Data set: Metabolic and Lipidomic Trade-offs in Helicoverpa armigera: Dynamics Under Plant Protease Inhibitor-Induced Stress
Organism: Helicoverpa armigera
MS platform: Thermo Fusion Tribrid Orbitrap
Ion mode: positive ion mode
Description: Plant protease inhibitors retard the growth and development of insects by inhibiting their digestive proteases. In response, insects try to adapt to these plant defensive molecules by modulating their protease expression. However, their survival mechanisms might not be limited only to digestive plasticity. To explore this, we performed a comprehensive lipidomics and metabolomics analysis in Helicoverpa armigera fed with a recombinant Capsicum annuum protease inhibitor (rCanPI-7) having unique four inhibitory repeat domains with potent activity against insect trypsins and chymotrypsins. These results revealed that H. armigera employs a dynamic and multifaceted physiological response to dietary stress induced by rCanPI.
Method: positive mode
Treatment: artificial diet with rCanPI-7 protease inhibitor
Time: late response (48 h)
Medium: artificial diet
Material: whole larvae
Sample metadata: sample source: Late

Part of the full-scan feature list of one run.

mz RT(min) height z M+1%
732.5426 1.61 1.0e5 - -
612.3706 1.61 1.0e5 - -
854.5465 1.64 1.5e6 1 49
614.3262 1.64 1.4e6 1 29
302.3134 1.64 9.6e5 - -
409.3033 1.64 8.1e5 1 33
465.2697 1.64 6.0e5 - -
543.3580 1.64 4.8e5 2 45
302.3164 1.64 4.2e5 - -
852.5312 1.64 3.1e5 - -
281.2455 1.64 2.6e5 - -
716.4091 1.64 1.9e5 - -
760.4350 1.64 1.9e5 - -
442.3136 1.64 1.9e5 - -
302.3224 1.64 1.7e5 - -
544.2612 1.67 1.0e6 - -
478.2896 1.67 9.4e5 1 23
518.3506 1.67 8.4e5 - -
302.3115 1.67 6.6e5 - -
1043.5518 1.67 6.2e5 1 40
1018.5943 1.67 5.5e5 1 59
518.3573 1.67 4.6e5 - -
1118.5722 1.67 4.3e5 1 59
966.6092 1.67 3.4e5 - -
476.2906 1.67 3.3e5 - -
1094.5487 1.67 2.8e5 1 33
701.3860 1.67 2.7e5 - -
1114.6132 1.67 2.5e5 1 52
202.0763 1.67 1.6e5 - -
580.2769 1.67 1.4e5 - -
561.2783 1.67 1.4e5 - -
672.3830 1.67 1.4e5 - -
470.3659 1.67 1.3e5 - -
850.5151 1.67 1.2e5 - -
355.2818 1.67 1.1e5 - -
269.2092 1.67 9.6e4 - -
560.2354 1.67 9.5e4 - -
1065.5334 1.67 7.5e4 - -
1015.5698 1.70 1.4e6 1 61
500.3097 1.70 1.2e6 1 25
1072.5668 1.70 1.1e6 1 46
476.2942 1.70 7.5e5 - -
1057.6164 1.70 5.8e5 1 57
306.2770 1.70 3.8e5 1 26
514.8396 1.70 3.2e5 - -
504.2685 1.70 3.0e5 - -
521.8372 1.70 2.8e5 - -
249.1679 1.70 2.6e5 - -
521.3441 1.70 2.3e5 2 58
659.3395 1.70 2.3e5 - -
1061.5746 1.70 1.9e5 1 60
324.2872 1.70 1.8e5 - -
975.5396 1.70 1.4e5 1 89
1136.5953 1.70 1.4e5 - -
371.1956 1.70 1.3e5 - -
499.3315 1.70 1.2e5 - -
514.2215 1.70 1.0e5 - -
299.2562 1.70 9.4e4 - -
398.2589 1.70 7.9e4 - -
518.2916 1.73 9.6e5 1 29
1039.5933 1.73 7.5e5 1 50
519.3002 1.73 6.1e5 - -
973.5227 1.73 4.1e5 1 64
514.2299 1.73 3.3e5 - -
323.2194 1.73 2.9e5 - -
936.5509 1.73 1.9e5 1 92
288.2513 1.73 1.3e5 - -
836.5361 1.76 1.0e6 1 37
272.2929 1.76 6.0e5 - -
476.2538 1.76 5.7e5 - -
985.6194 1.76 2.8e5 1 44
525.2879 1.76 2.7e5 - -
775.5915 1.76 2.5e5 1 55
522.2539 1.76 2.0e5 - -
476.2999 1.76 1.8e5 - -
422.3235 1.76 1.6e5 - -
860.5233 1.76 1.5e5 - -
578.3058 1.76 1.3e5 - -
980.6302 1.76 1.3e5 - -
536.2953 1.76 1.3e5 - -
608.3753 1.76 1.1e5 - -
562.3211 1.76 1.0e5 - -
478.3181 1.79 1.4e6 1 40
1019.5288 1.79 3.3e5 1 68
943.5726 1.79 2.8e5 1 57
426.2584 1.79 2.6e5 - -
478.3856 1.79 2.4e5 - -
946.5835 1.79 2.0e5 - -
612.3709 1.79 1.0e5 - -
792.5630 1.79 9.2e4 - -
882.5555 1.79 7.6e4 - -
499.2668 1.82 1.3e6 - -
429.2694 1.82 1.1e6 1 23
458.2633 1.82 3.9e5 - -
339.2482 1.82 3.2e5 - -
545.2652 1.82 2.9e5 - -
445.2437 1.82 2.7e5 - -
371.3241 1.82 2.5e5 - -
806.5471 1.82 2.5e5 - -
600.3739 1.82 1.8e5 - -
748.5375 1.82 1.6e5 - -
984.5510 1.82 1.6e5 1 51
362.3239 1.82 1.5e5 - -
936.6048 1.82 1.1e5 - -
872.5364 1.82 8.8e4 - -
636.3581 1.82 7.9e4 - -
509.2841 1.85 1.1e6 1 28
516.2934 1.85 1.1e6 1 29
490.2872 1.85 6.5e5 1 33
491.2736 1.85 4.5e5 1 24
395.2282 1.85 4.4e5 1 21
896.5682 1.85 2.8e5 1 38
847.5472 1.85 2.7e5 1 63
344.3135 1.85 2.7e5 - -
473.2634 1.85 2.5e5 - -
464.2742 1.85 2.5e5 - -
704.5114 1.85 2.4e5 1 43
1038.5602 1.85 1.9e5 1 71
526.3107 1.85 1.3e5 - -
305.2665 1.85 1.2e5 - -
804.5279 1.85 1.1e5 - -
630.3845 1.85 1.1e5 - -
360.2408 1.85 8.8e4 - -
556.4388 1.85 8.7e4 - -
1030.5565 1.85 8.2e4 - -
1041.5110 1.85 6.9e4 - -
556.3654 1.88 1.3e6 2 69
344.2771 1.88 1.2e6 1 24
372.3082 1.88 6.8e5 1 20
578.3786 1.88 5.3e5 2 75
537.2218 1.88 3.8e5 1 37
521.2476 1.88 3.4e5 1 34
528.3021 1.88 3.1e5 1 36
600.3908 1.88 2.5e5 2 58
377.2298 1.88 2.2e5 - -
328.3186 1.88 2.2e5 - -
502.2879 1.88 1.8e5 - -
358.3290 1.88 1.6e5 - -
588.2255 1.88 1.5e5 - -
1037.5517 1.88 1.4e5 - -
412.2664 1.88 1.3e5 - -
326.2667 1.88 1.1e5 - -
340.2458 1.88 8.5e4 - -
622.9062 1.88 8.1e4 - -
665.4556 1.88 7.5e4 - -
716.4751 1.88 7.1e4 - -
1050.6718 1.91 6.0e5 1 56
862.5387 1.91 3.7e5 1 47
660.4853 1.91 3.1e5 1 30
520.2377 1.91 2.7e5 - -
1094.6981 1.91 2.4e5 - -
531.2656 1.91 2.0e5 - -
566.2425 1.91 1.9e5 - -
608.2900 1.91 1.5e5 - -
506.2848 1.91 1.4e5 - -
845.5312 1.91 1.1e5 - -
558.3818 1.91 1.1e5 - -
488.2745 1.91 9.8e4 - -
760.5006 1.91 9.4e4 - -
335.2171 1.91 8.9e4 - -
263.2351 1.91 8.9e4 - -
447.1140 1.91 8.6e4 - -
388.3032 1.91 7.2e4 - -
1006.6459 1.95 1.3e6 1 58
532.2768 1.95 1.2e6 1 22
369.2722 1.95 1.1e6 1 20
812.5363 1.95 8.7e5 1 41
360.2719 1.95 6.2e5 1 30
969.5881 1.95 5.7e5 1 52
409.2322 1.95 5.4e5 1 19
1011.6344 1.95 4.3e5 1 55
476.3091 1.95 2.6e5 1 30
365.2273 1.95 2.6e5 1 33
381.2012 1.95 2.5e5 - -
536.3684 1.95 2.5e5 2 50
828.5318 1.95 2.5e5 1 42
391.2540 1.95 2.5e5 - -
616.4593 1.95 2.4e5 1 55
991.5695 1.95 1.5e5 - -
503.8267 1.95 1.4e5 - -
395.2877 1.95 1.4e5 - -
416.3342 1.95 1.4e5 - -
395.2743 1.95 1.3e5 - -
267.1701 1.95 1.3e5 - -
987.6352 1.95 1.3e5 - -
868.5257 1.95 1.2e5 - -
523.2635 1.95 1.0e5 - -
340.2280 1.95 8.9e4 - -
424.3603 1.95 8.6e4 - -
983.5495 1.95 8.0e4 - -
338.2359 1.95 7.4e4 - -
525.8389 1.95 6.7e4 - -
411.2691 1.95 6.7e4 - -
318.2979 1.98 8.8e5 1 19
291.2298 1.98 7.2e5 1 22
365.2063 1.98 6.6e5 1 23
417.2219 1.98 6.1e5 1 26
514.3553 1.98 5.0e5 2 56
284.2927 1.98 3.9e5 1 16
371.2766 1.98 3.7e5 1 26
494.2995 1.98 3.3e5 1 22
481.8134 1.98 3.2e5 2 59
316.2825 1.98 2.8e5 1 17
537.2997 1.98 2.3e5 1 31
572.4331 1.98 2.1e5 1 32
433.1957 1.98 2.0e5 - -
584.2894 1.98 1.2e5 - -
315.2660 1.98 1.1e5 - -
415.2789 1.98 1.1e5 - -
878.5337 1.98 1.0e5 - -
1015.5933 1.98 9.3e4 - -
468.3859 1.98 8.7e4 - -
550.3109 1.98 7.4e4 - -
592.3684 1.98 6.9e4 - -
459.8003 2.01 6.3e5 2 44
395.2400 2.01 6.2e5 1 29
810.5207 2.01 2.5e5 1 51
834.5202 2.01 1.1e5 - -
967.5745 2.01 1.0e5 1 70
494.2875 2.01 8.9e4 - -
446.3006 2.04 1.4e6 2 47
966.6519 2.04 3.9e5 1 57
437.7873 2.04 3.3e5 2 43
532.3446 2.04 2.8e5 1 29
555.2892 2.04 2.6e5 - -
259.2038 2.04 1.7e5 - -
528.4070 2.04 1.6e5 1 30
474.2562 2.04 1.5e5 - -
360.3447 2.04 9.6e4 - -
227.1626 2.04 9.3e4 - -
497.3066 2.04 8.7e4 - -
470.3292 2.07 1.4e6 2 51
317.1127 2.07 1.4e6 1 18
492.3424 2.07 1.0e6 2 49
922.6253 2.07 9.4e5 1 47
313.2715 2.07 3.8e5 1 18
640.3418 2.07 3.4e5 1 30
573.3001 2.07 3.2e5 1 23
879.5226 2.07 2.7e5 - -
327.2507 2.07 2.3e5 - -
282.2771 2.07 2.1e5 1 26
461.8162 2.07 1.7e5 2 38
923.5493 2.07 1.5e5 - -
1010.6775 2.07 1.5e5 1 65
341.2039 2.07 1.2e5 - -
896.5012 2.07 1.1e5 - -
939.5231 2.07 1.1e5 1 60
279.2298 2.10 1.2e6 1 18
448.3162 2.10 1.0e6 2 41
333.1803 2.10 3.6e5 1 19
454.2897 2.10 3.3e5 1 23
595.3566 2.10 2.8e5 1 32
792.4745 2.10 1.8e5 - -
484.3812 2.10 1.3e5 - -
399.3272 2.10 9.2e4 - -
293.2091 2.13 7.5e5 - -
507.2684 2.13 6.1e5 1 42
405.2696 2.13 5.7e5 1 21
329.2663 2.13 5.7e5 - -
314.3395 2.13 5.4e5 1 21
498.2795 2.13 5.2e5 1 31
293.2454 2.13 5.2e5 - -
523.2420 2.13 5.0e5 - -
367.2219 2.13 3.9e5 1 19
354.3342 2.13 3.6e5 - -
347.2169 2.13 3.0e5 - -
529.3238 2.13 2.9e5 - -
439.8033 2.13 1.5e5 - -
261.2195 2.13 1.3e5 - -
379.2457 2.13 1.2e5 - -
363.1908 2.13 7.9e4 - -
835.5267 2.13 7.1e4 - -
325.2350 2.16 5.3e5 1 20
202.0762 2.19 1.4e6 - -
1051.1545 2.19 1.4e6 - -
807.4451 2.19 1.1e6 1 56
791.4705 2.19 1.0e6 - -
1004.6161 2.19 9.7e5 - -
520.2874 2.19 8.9e5 - -
995.6038 2.19 8.3e5 - -
1037.6498 2.19 7.8e5 - -
1001.6520 2.19 6.2e5 - -
763.4191 2.19 5.2e5 - -
895.4970 2.19 4.7e5 - -
521.3044 2.22 1.3e6 - -
811.4767 2.22 5.7e5 - -
971.6027 2.22 2.6e5 - -
767.4510 2.25 5.7e5 - -
1118.6438 2.25 5.5e5 - -
339.2777 2.25 4.6e5 - -
747.4462 2.25 3.2e5 - -
599.3149 2.28 1.3e6 - -
581.3058 2.28 8.9e5 - -
520.2766 2.28 8.8e5 - -
520.4057 2.28 4.6e5 - -
520.4578 2.28 3.4e5 - -
521.3684 2.34 1.1e6 - -
1076.5964 2.34 5.9e5 - -
520.4315 2.34 5.4e5 - -
520.4419 2.34 4.8e5 - -
479.3086 2.34 4.7e5 - -
504.3294 2.34 1.8e5 - -
1043.6241 2.37 6.2e5 1 70
517.8277 2.37 2.8e5 - -
521.2922 2.37 2.5e5 - -
339.2869 2.39 1.2e6 - -
523.8739 2.39 1.1e6 - -
516.8358 2.39 1.1e6 - -
1001.5776 2.39 1.0e6 1 62
977.5543 2.39 4.4e5 1 64
521.0420 2.39 4.0e5 3 82
634.3914 2.42 7.4e5 - -
371.2877 2.42 5.5e5 - -
478.3265 2.42 2.5e5 - -
263.2351 2.42 2.3e5 - -
1029.6307 2.42 2.2e5 - -
964.5773 2.45 5.7e5 1 50
392.2770 2.45 4.3e5 - -
610.4113 2.45 4.0e5 - -
478.3208 2.45 3.3e5 - -
618.3962 2.45 3.3e5 - -
520.4121 2.45 2.6e5 - -
703.4019 2.45 1.7e5 - -
570.4177 2.48 1.3e6 1 42
478.2704 2.48 1.3e6 - -
928.6331 2.48 8.5e5 1 51
1006.6234 2.48 7.2e5 1 63
817.6000 2.48 3.3e5 - -
757.4291 2.48 1.9e5 - -
409.3158 2.51 3.9e5 - -
600.3194 2.51 3.2e5 - -
722.5001 2.51 2.1e5 - -
526.3909 2.54 9.8e5 1 25
1027.6654 2.54 3.6e5 1 61
466.2888 2.54 3.3e5 - -
520.2556 2.54 2.6e5 - -
448.2623 2.54 1.4e5 - -
1052.1536 2.56 2.7e5 - -
520.2154 2.56 2.5e5 - -
523.2808 2.56 1.9e5 - -
548.3306 2.56 1.8e5 - -
366.3341 2.56 1.3e5 - -
488.2973 2.59 7.0e5 - -
501.2738 2.59 6.9e5 - -
839.5813 2.59 3.2e5 - -
464.1397 2.59 2.3e5 - -
908.5676 2.59 2.1e5 - -
506.2855 2.59 1.6e5 - -
985.6183 2.59 1.6e5 - -
1035.5732 2.59 1.5e5 - -
1077.6235 2.59 1.4e5 - -
454.3608 2.59 1.3e5 - -
482.3657 2.62 9.5e5 1 28
1020.1017 2.62 4.3e5 - -
511.3005 2.62 2.9e5 1 28
520.2742 2.62 1.8e5 - -
291.2297 2.62 1.4e5 - -
999.0778 2.62 1.4e5 - -
431.2762 2.62 8.8e4 - -
438.3394 2.65 6.4e5 - -
1040.6230 2.65 3.5e5 2 140
520.3923 2.65 3.5e5 - -
447.2594 2.65 2.8e5 - -
485.3534 2.65 2.8e5 2 72
634.4486 2.65 2.5e5 1 39
493.2899 2.65 1.8e5 - -
623.4125 2.65 1.6e5 - -
990.6003 2.65 1.0e5 - -
453.2666 2.65 8.6e4 - -
788.9415 2.65 8.2e4 - -
546.3516 2.68 1.4e6 - -
801.9828 2.68 5.1e5 2 73
330.3221 2.68 3.2e5 - -
520.2877 2.68 3.0e5 - -
1051.6155 2.68 2.3e5 2 114
1062.1490 2.68 2.2e5 - -
330.3492 2.68 2.1e5 - -
472.2741 2.68 1.4e5 - -
1048.6077 2.68 1.1e5 2 110
372.3446 2.68 1.0e5 - -
373.2922 2.68 8.6e4 - -
355.2818 2.71 7.4e5 1 30
840.5667 2.71 6.6e5 1 45
908.6463 2.71 3.7e5 1 46
486.2903 2.71 2.3e5 - -
1042.0840 2.71 1.9e5 - -
546.2761 2.71 1.7e5 - -
535.3630 2.71 1.7e5 - -
557.3731 2.71 1.4e5 - -
1030.5907 2.71 1.4e5 2 129
1009.5675 2.71 1.2e5 2 69
1064.6569 2.71 1.2e5 - -
463.3397 2.74 6.9e5 2 53
307.2246 2.74 4.8e5 1 26
330.3230 2.74 3.6e5 - -
394.3137 2.74 3.5e5 - -
914.6039 2.74 3.3e5 1 58
377.2871 2.74 2.7e5 - -
590.4230 2.74 2.3e5 - -
439.3432 2.74 1.8e5 - -
